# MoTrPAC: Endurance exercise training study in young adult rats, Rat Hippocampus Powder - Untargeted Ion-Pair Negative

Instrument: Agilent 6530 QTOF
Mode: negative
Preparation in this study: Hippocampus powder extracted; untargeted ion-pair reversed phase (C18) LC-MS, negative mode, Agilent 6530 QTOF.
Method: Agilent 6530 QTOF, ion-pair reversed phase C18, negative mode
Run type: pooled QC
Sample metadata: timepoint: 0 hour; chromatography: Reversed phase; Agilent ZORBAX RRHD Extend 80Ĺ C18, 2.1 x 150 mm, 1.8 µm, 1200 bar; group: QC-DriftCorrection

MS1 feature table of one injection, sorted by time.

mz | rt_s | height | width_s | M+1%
322.114 | 393 | 1.4e3 | 6 | -
459.020 | 393 | 1.2e3 | 11 | -
229.013 | 394 | 1.7e3 | 10 | -
371.035 | 394 | 1.7e3 | 13 | -
433.008 | 394 | 1.5e3 | 9 | -
401.047 | 394 | 1.4e3 | 4 | -
411.020 | 394 | 1.4e3 | 6 | -
359.028 | 394 | 1.4e3 | 7 | -
579.072 | 394 | 1.2e3 | 12 | -
201.038 | 395 | 2.3e3 | 13 | -
346.296 | 396 | 1.6e3 | 10 | -
283.068 | 396 | 1.5e3 | 6 | -
135.030 | 396 | 1.5e3 | 16 | -
448.976 | 396 | 1.4e3 | 8 | -
203.083 | 397 | 3.4e3 | 6 | -
96.970 | 397 | 2.2e3 | 9 | -
319.043 | 397 | 2.0e3 | 9 | -
289.033 | 397 | 1.9e3 | 10 | -
443.075 | 397 | 1.6e3 | 8 | -
196.896 | 397 | 1.3e3 | 6 | -
146.983 | 397 | 1.3e3 | 4 | -
116.929 | 398 | 2.3e3 | 8 | -
146.046 | 398 | 1.7e3 | 5 | -
130.944 | 398 | 1.3e3 | 16 | -
361.072 | 399 | 1.4e3 | 6 | -
417.018 | 399 | 1.2e3 | 10 | -
550.995 | 400 | 2.4e3 | 11 | -
401.026 | 400 | 2.1e3 | 8 | -
59.015 | 400 | 1.6e3 | 17 | -
283.020 | 400 | 1.3e3 | 10 | -
455.082 | 400 | 1.2e3 | 5 | -
491.056 | 401 | 2.3e3 | 7 | -
776.935 | 401 | 1.8e3 | 8 | -
492.987 | 401 | 1.3e3 | 8 | -
907.043 | 401 | 1.2e3 | 4 | -
453.019 | 402 | 3.5e3 | 12 | -
1013.023 | 402 | 2.8e3 | 7 | -
268.984 | 402 | 2.6e3 | 7 | -
917.003 | 402 | 2.4e3 | 8 | -
948.948 | 402 | 2.4e3 | 14 | -
678.958 | 402 | 1.8e3 | 9 | -
841.008 | 402 | 1.6e3 | 8 | -
461.047 | 402 | 1.6e3 | 11 | -
647.015 | 402 | 1.6e3 | 9 | -
964.915 | 402 | 1.6e3 | 8 | -
1142.943 | 402 | 1.5e3 | 8 | -
641.004 | 402 | 1.4e3 | 8 | -
1017.974 | 402 | 1.2e3 | 15 | -
713.051 | 402 | 1.2e3 | 6 | -
259.023 | 403 | 5.0e3 | 10 | -
656.975 | 403 | 4.4e3 | 9 | 25
819.029 | 403 | 4.1e3 | 7 | 24
991.041 | 403 | 3.8e3 | 7 | 29
897.009 | 403 | 3.8e3 | 7 | 23
797.046 | 403 | 3.7e3 | 7 | 21
1038.950 | 403 | 3.6e3 | 7 | 28
300.049 | 403 | 2.9e3 | 9 | -
1185.036 | 403 | 2.5e3 | 6 | 34
1194.996 | 403 | 1.9e3 | 8 | -
1110.996 | 403 | 1.8e3 | 7 | -
1001.003 | 403 | 1.7e3 | 9 | -
1179.019 | 403 | 1.6e3 | 6 | -
1007.009 | 403 | 1.6e3 | 6 | -
570.283 | 403 | 1.3e3 | 6 | -
994.986 | 403 | 1.3e3 | 9 | -
985.025 | 403 | 1.3e3 | 6 | -
764.948 | 403 | 1.2e3 | 7 | -
1104.983 | 403 | 1.2e3 | 7 | -
1108.982 | 403 | 1.2e3 | 7 | -
78.960 | 404 | 5.7e3 | 9 | -
1097.020 | 404 | 5.4e3 | 7 | 27
1091.004 | 404 | 4.9e3 | 7 | 62
1022.984 | 404 | 4.8e3 | 8 | -
918.993 | 404 | 4.2e3 | 7 | 22
1112.988 | 404 | 3.8e3 | 6 | 35
440.991 | 404 | 3.6e3 | 9 | -
850.970 | 404 | 3.5e3 | 9 | 25
844.956 | 404 | 2.7e3 | 9 | 26
574.967 | 404 | 2.5e3 | 8 | -
672.942 | 404 | 2.2e3 | 8 | -
1075.038 | 404 | 2.2e3 | 5 | -
1119.003 | 404 | 2.1e3 | 7 | 38
744.989 | 404 | 2.1e3 | 7 | -
866.938 | 404 | 2.0e3 | 9 | -
666.060 | 404 | 2.0e3 | 7 | -
946.989 | 404 | 1.9e3 | 7 | -
398.941 | 404 | 1.6e3 | 11 | -
341.006 | 404 | 1.6e3 | 6 | -
1069.020 | 404 | 1.5e3 | 5 | -
1188.981 | 404 | 1.4e3 | 6 | -
936.964 | 404 | 1.4e3 | 5 | -
420.922 | 404 | 1.3e3 | 8 | -
970.932 | 404 | 1.3e3 | 7 | -
1120.964 | 404 | 1.2e3 | 5 | -
1106.976 | 404 | 1.2e3 | 5 | -
634.993 | 405 | 5.2e3 | 8 | -
552.985 | 405 | 5.1e3 | 8 | -
724.997 | 405 | 4.4e3 | 7 | 23
746.979 | 405 | 4.1e3 | 7 | -
1016.967 | 405 | 3.6e3 | 7 | -
386.987 | 405 | 3.4e3 | 7 | -
350.979 | 405 | 2.8e3 | 10 | -
822.973 | 405 | 2.3e3 | 10 | -
570.954 | 405 | 2.0e3 | 7 | -
1136.931 | 405 | 1.9e3 | 7 | -
1134.970 | 405 | 1.9e3 | 7 | -
768.964 | 405 | 1.6e3 | 7 | -
664.994 | 405 | 1.5e3 | 8 | -
711.033 | 405 | 1.4e3 | 6 | -
1060.934 | 405 | 1.4e3 | 11 | -
925.007 | 406 | 5.4e3 | 8 | 18
386.984 | 406 | 3.4e3 | 8 | -
752.995 | 406 | 3.4e3 | 7 | 31
484.961 | 406 | 2.8e3 | 10 | -
477.016 | 406 | 2.3e3 | 13 | -
1044.966 | 406 | 2.2e3 | 11 | -
754.952 | 406 | 2.1e3 | 8 | -
872.953 | 406 | 1.7e3 | 8 | -
478.944 | 406 | 1.7e3 | 8 | -
938.981 | 406 | 1.7e3 | 9 | -
774.972 | 406 | 1.5e3 | 6 | -
1051.946 | 406 | 1.2e3 | 16 | -
1056.923 | 406 | 1.2e3 | 7 | -
482.102 | 407 | 1.7e3 | 5 | -
389.096 | 408 | 5.8e3 | 4 | -
710.034 | 408 | 3.1e3 | 8 | -
297.036 | 408 | 2.4e3 | 5 | -
485.015 | 408 | 2.3e3 | 6 | -
1076.042 | 408 | 1.7e3 | 5 | -
330.974 | 408 | 1.5e3 | 5 | -
567.020 | 411 | 1.8e3 | 8 | -
905.990 | 411 | 1.7e3 | 8 | -
1001.995 | 412 | 5.8e3 | 8 | -
1159.605 | 412 | 5.3e3 | 4 | 72
1170.594 | 412 | 4.2e3 | 4 | 89
658.022 | 412 | 4.2e3 | 5 | -
734.004 | 412 | 4.0e3 | 5 | 75
254.038 | 412 | 3.5e3 | 5 | -
325.939 | 412 | 3.5e3 | 5 | -
831.000 | 412 | 3.4e3 | 7 | -
986.032 | 412 | 3.3e3 | 8 | 49
1114.058 | 412 | 3.3e3 | 5 | 62
980.866 | 412 | 2.8e3 | 5 | -
895.029 | 412 | 2.2e3 | 4 | -
349.985 | 412 | 1.8e3 | 5 | -
1092.581 | 412 | 1.8e3 | 4 | -
679.002 | 412 | 1.7e3 | 9 | -
1095.948 | 412 | 1.7e3 | 5 | -
1064.013 | 412 | 1.6e3 | 5 | -
927.968 | 412 | 1.5e3 | 9 | -
1055.069 | 412 | 1.5e3 | 6 | -
177.006 | 412 | 1.5e3 | 5 | -
842.958 | 412 | 1.4e3 | 8 | -
1019.967 | 412 | 1.3e3 | 9 | -
1131.028 | 412 | 1.3e3 | 4 | -
736.923 | 412 | 1.3e3 | 5 | -
498.023 | 413 | 4.6e3 | 5 | -
143.024 | 413 | 3.3e3 | 5 | -
1073.614 | 413 | 3.1e3 | 5 | 97
329.009 | 413 | 3.0e3 | 6 | -
1122.594 | 413 | 2.9e3 | 5 | 96
288.020 | 413 | 2.7e3 | 4 | -
1133.585 | 413 | 2.6e3 | 5 | 110
665.969 | 413 | 2.6e3 | 5 | -
1084.604 | 413 | 2.4e3 | 5 | 117
406.940 | 413 | 2.2e3 | 5 | -
1153.036 | 413 | 2.0e3 | 8 | -
920.097 | 413 | 2.0e3 | 5 | -
1059.008 | 413 | 1.9e3 | 8 | -
361.940 | 413 | 1.9e3 | 5 | -
737.922 | 413 | 1.8e3 | 5 | -
1195.964 | 413 | 1.7e3 | 5 | -
495.005 | 413 | 1.5e3 | 4 | -
1095.593 | 413 | 1.5e3 | 4 | 105
1018.065 | 413 | 1.4e3 | 5 | -
409.995 | 413 | 1.3e3 | 5 | -
165.992 | 414 | 5.8e3 | 4 | -
997.986 | 414 | 5.7e3 | 8 | 45
653.010 | 414 | 3.7e3 | 5 | -
1040.035 | 414 | 3.5e3 | 6 | 59
611.969 | 414 | 3.0e3 | 6 | -
982.014 | 414 | 3.0e3 | 11 | 57
190.990 | 414 | 3.0e3 | 5 | -
128.015 | 414 | 2.1e3 | 5 | -
1141.585 | 414 | 2.0e3 | 4 | -
1189.564 | 414 | 1.9e3 | 5 | -
805.011 | 414 | 1.7e3 | 4 | -
477.004 | 414 | 1.7e3 | 5 | -
734.936 | 414 | 1.2e3 | 4 | -
1077.036 | 415 | 3.4e3 | 5 | -
763.981 | 415 | 2.9e3 | 7 | -
1054.049 | 415 | 2.3e3 | 6 | -
1071.010 | 415 | 1.2e3 | 7 | -
568.010 | 418 | 5.4e3 | 4 | -
755.105 | 418 | 4.3e3 | 4 | -
903.093 | 418 | 4.1e3 | 4 | -
446.097 | 418 | 3.9e3 | 8 | -
1015.085 | 418 | 3.4e3 | 5 | -
538.025 | 418 | 3.2e3 | 5 | -
1031.990 | 418 | 3.2e3 | 8 | -
1001.068 | 418 | 2.8e3 | 5 | -
680.001 | 418 | 2.8e3 | 4 | -
771.114 | 418 | 2.5e3 | 4 | -
1031.051 | 418 | 2.2e3 | 5 | -
937.028 | 418 | 2.1e3 | 4 | -
889.076 | 418 | 1.8e3 | 5 | -
1009.069 | 418 | 1.7e3 | 3 | -
178.885 | 418 | 1.7e3 | 18 | -
995.056 | 418 | 1.7e3 | 4 | -
791.994 | 418 | 1.6e3 | 5 | -
634.047 | 418 | 1.6e3 | 6 | -
865.160 | 418 | 1.6e3 | 4 | -
915.047 | 418 | 1.5e3 | 5 | -
979.085 | 418 | 1.4e3 | 4 | -
1037.066 | 418 | 1.4e3 | 5 | -
304.981 | 418 | 1.3e3 | 9 | -
1149.067 | 418 | 1.3e3 | 6 | -
244.961 | 419 | 4.4e3 | 8 | -
589.994 | 419 | 3.3e3 | 7 | -
819.997 | 419 | 3.2e3 | 5 | -
701.985 | 419 | 2.6e3 | 6 | -
805.977 | 419 | 2.6e3 | 6 | -
484.912 | 419 | 2.3e3 | 9 | -
813.977 | 419 | 2.2e3 | 5 | -
708.000 | 419 | 2.2e3 | 6 | -
560.011 | 419 | 2.1e3 | 7 | -
753.182 | 419 | 2.0e3 | 4 | -
947.951 | 419 | 1.9e3 | 6 | -
746.042 | 419 | 1.8e3 | 4 | -
1129.029 | 419 | 1.7e3 | 4 | -
799.960 | 419 | 1.5e3 | 5 | -
687.969 | 419 | 1.3e3 | 6 | -
880.014 | 419 | 1.3e3 | 6 | -
835.959 | 419 | 1.2e3 | 8 | -
607.966 | 419 | 1.2e3 | 4 | -
672.005 | 420 | 4.1e3 | 5 | -
378.936 | 420 | 3.6e3 | 8 | -
596.011 | 420 | 2.2e3 | 7 | -
476.913 | 420 | 1.8e3 | 6 | -
723.969 | 420 | 1.5e3 | 8 | -
372.921 | 420 | 1.4e3 | 9 | -
953.980 | 420 | 1.3e3 | 5 | -
933.937 | 420 | 1.3e3 | 6 | -
602.929 | 420 | 1.3e3 | 6 | -
693.989 | 420 | 1.2e3 | 7 | -
110.986 | 421 | 4.8e3 | 9 | -
558.079 | 421 | 3.3e3 | 7 | -
210.911 | 421 | 2.6e3 | 12 | -
596.903 | 421 | 2.1e3 | 6 | -
222.979 | 421 | 2.0e3 | 8 | -
624.905 | 421 | 1.9e3 | 9 | -
608.959 | 421 | 1.5e3 | 6 | -
212.933 | 421 | 1.3e3 | 7 | -
490.928 | 422 | 3.5e3 | 7 | -
356.952 | 422 | 3.0e3 | 8 | -
506.894 | 422 | 2.3e3 | 8 | -
512.912 | 422 | 2.0e3 | 7 | -
618.887 | 422 | 1.5e3 | 7 | -
350.110 | 422 | 1.4e3 | 6 | -
758.880 | 422 | 1.4e3 | 5 | -
524.864 | 422 | 1.3e3 | 8 | -
438.960 | 422 | 1.2e3 | 6 | -
96.970 | 423 | 3.5e3 | 14 | -
362.988 | 423 | 2.0e3 | 11 | -
730.876 | 423 | 1.2e3 | 6 | -
646.889 | 423 | 1.2e3 | 6 | -
78.960 | 424 | 3.9e3 | 13 | -
496.962 | 424 | 1.9e3 | 8 | -
342.935 | 424 | 1.3e3 | 8 | -
611.145 | 425 | 2.0e3 | 13 | -
341.004 | 425 | 2.0e3 | 10 | -
550.112 | 425 | 1.8e3 | 9 | -
372.960 | 425 | 1.8e3 | 11 | -
474.976 | 425 | 1.7e3 | 5 | -
229.012 | 426 | 4.6e3 | 16 | -
536.962 | 426 | 1.5e3 | 7 | -
460.967 | 426 | 1.4e3 | 7 | -
290.956 | 426 | 1.2e3 | 8 | -
243.027 | 427 | 1.8e3 | 7 | -
672.261 | 427 | 1.7e3 | 7 | -
347.103 | 427 | 1.5e3 | 9 | -
928.120 | 428 | 1.5e3 | 6 | -
916.035 | 428 | 1.5e3 | 8 | 55
914.103 | 429 | 3.7e3 | 6 | 27
818.058 | 429 | 2.9e3 | 9 | 27
894.052 | 429 | 2.3e3 | 7 | -
459.031 | 429 | 2.1e3 | 10 | -
930.058 | 429 | 1.8e3 | 6 | -
864.124 | 429 | 1.7e3 | 7 | -
812.045 | 429 | 1.5e3 | 9 | -
639.028 | 429 | 1.3e3 | 9 | -
1086.136 | 429 | 1.3e3 | 11 | -
906.137 | 430 | 4.9e3 | 7 | 45
963.157 | 430 | 4.7e3 | 9 | 32
1064.627 | 430 | 3.2e3 | 8 | -
652.045 | 430 | 1.9e3 | 6 | -
832.106 | 430 | 1.7e3 | 7 | -
655.995 | 430 | 1.5e3 | 11 | -
408.014 | 430 | 1.5e3 | 7 | -
1131.612 | 430 | 1.3e3 | 5 | 55
1071.633 | 430 | 1.2e3 | 7 | 88
468.130 | 431 | 4.3e3 | 8 | -
1012.631 | 431 | 3.7e3 | 8 | 95
783.063 | 431 | 2.2e3 | 12 | -
578.026 | 431 | 2.1e3 | 10 | -
673.091 | 431 | 1.7e3 | 8 | -
698.079 | 432 | 5.5e3 | 8 | 33
576.031 | 432 | 4.1e3 | 10 | -
612.070 | 432 | 3.7e3 | 8 | 55
982.152 | 432 | 2.8e3 | 8 | 43
820.091 | 432 | 2.0e3 | 10 | -
346.297 | 432 | 1.6e3 | 12 | -
965.606 | 432 | 1.3e3 | 8 | -
196.896 | 432 | 1.2e3 | 11 | -
943.620 | 432 | 1.2e3 | 9 | -
601.078 | 433 | 5.0e3 | 8 | 46
1015.639 | 433 | 4.6e3 | 8 | 72
954.615 | 433 | 2.5e3 | 8 | 89
328.938 | 433 | 2.5e3 | 11 | -
1065.126 | 433 | 2.5e3 | 9 | -
802.024 | 433 | 1.8e3 | 9 | -
809.153 | 433 | 1.7e3 | 8 | -
962.600 | 433 | 1.4e3 | 7 | -
319.044 | 433 | 1.3e3 | 9 | -
1023.621 | 433 | 1.3e3 | 8 | 112
951.605 | 433 | 1.3e3 | 7 | -
720.057 | 434 | 5.7e3 | 11 | 31
638.026 | 434 | 4.3e3 | 9 | -
856.099 | 434 | 2.0e3 | 11 | -
798.028 | 434 | 1.9e3 | 10 | -
730.089 | 434 | 1.6e3 | 11 | -
842.074 | 434 | 1.6e3 | 10 | -
196.029 | 434 | 1.6e3 | 7 | -
880.035 | 434 | 1.5e3 | 11 | -
826.108 | 434 | 1.3e3 | 10 | -
1072.615 | 434 | 1.3e3 | 8 | 79
726.041 | 435 | 2.6e3 | 10 | 27
952.136 | 435 | 2.1e3 | 10 | -
804.044 | 435 | 1.4e3 | 11 | -
778.042 | 435 | 1.2e3 | 9 | -
603.047 | 436 | 1.9e3 | 11 | -
766.086 | 436 | 1.8e3 | 11 | -
119.947 | 436 | 1.3e3 | 19 | -
421.970 | 436 | 1.2e3 | 12 | -
577.033 | 436 | 1.2e3 | 9 | -
674.337 | 436 | 1.2e3 | 5 | -
508.109 | 437 | 1.9e3 | 8 | -
944.113 | 438 | 5.5e3 | 6 | 29
61.989 | 438 | 5.1e3 | 43 | -
692.113 | 438 | 2.6e3 | 6 | -
1029.113 | 438 | 2.4e3 | 7 | 47
1023.100 | 438 | 2.4e3 | 5 | -
1105.108 | 438 | 2.1e3 | 8 | -
1127.091 | 438 | 1.9e3 | 6 | -
358.946 | 438 | 1.8e3 | 14 | -
566.106 | 438 | 1.6e3 | 10 | -
404.048 | 439 | 3.2e3 | 9 | -
259.022 | 440 | 3.5e3 | 13 | -
604.056 | 440 | 3.5e3 | 9 | -
667.077 | 440 | 2.5e3 | 8 | -
407.022 | 440 | 2.2e3 | 9 | -
629.127 | 440 | 1.4e3 | 8 | -
1064.069 | 440 | 1.2e3 | 7 | -
519.052 | 441 | 3.0e3 | 11 | -
426.030 | 441 | 2.7e3 | 12 | -
626.035 | 441 | 1.2e3 | 7 | -
420.018 | 442 | 2.5e3 | 11 | -
508.031 | 442 | 1.8e3 | 11 | -
200.955 | 442 | 1.3e3 | 9 | -
523.995 | 442 | 1.3e3 | 7 | -
586.999 | 443 | 1.7e3 | 12 | -
344.026 | 443 | 1.7e3 | 10 | -
502.015 | 443 | 1.6e3 | 10 | -
498.979 | 443 | 1.5e3 | 8 | -
100.934 | 443 | 1.3e3 | 17 | -
299.008 | 443 | 1.3e3 | 8 | -
604.969 | 443 | 1.3e3 | 8 | -
605.056 | 443 | 1.2e3 | 11 | -
422.997 | 444 | 3.2e3 | 13 | -
217.003 | 444 | 2.9e3 | 9 | -
602.995 | 444 | 1.5e3 | 9 | -
340.994 | 444 | 1.4e3 | 13 | -
445.005 | 444 | 1.4e3 | 7 | -
520.997 | 445 | 2.1e3 | 6 | -
480.986 | 445 | 2.0e3 | 8 | -
341.023 | 445 | 1.3e3 | 10 | -
598.959 | 445 | 1.2e3 | 7 | -
556.972 | 445 | 1.2e3 | 10 | -
234.976 | 446 | 1.5e3 | 20 | -
552.064 | 447 | 1.7e3 | 9 | -
574.044 | 448 | 1.4e3 | 5 | -
524.987 | 448 | 1.3e3 | 8 | -
1062.020 | 449 | 2.8e3 | 5 | -
966.001 | 449 | 2.2e3 | 3 | -
496.993 | 449 | 2.1e3 | 5 | -
600.974 | 449 | 1.7e3 | 10 | -
213.002 | 449 | 1.6e3 | 8 | -
502.992 | 449 | 1.6e3 | 5 | -
424.999 | 449 | 1.5e3 | 11 | -
534.984 | 449 | 1.4e3 | 5 | -
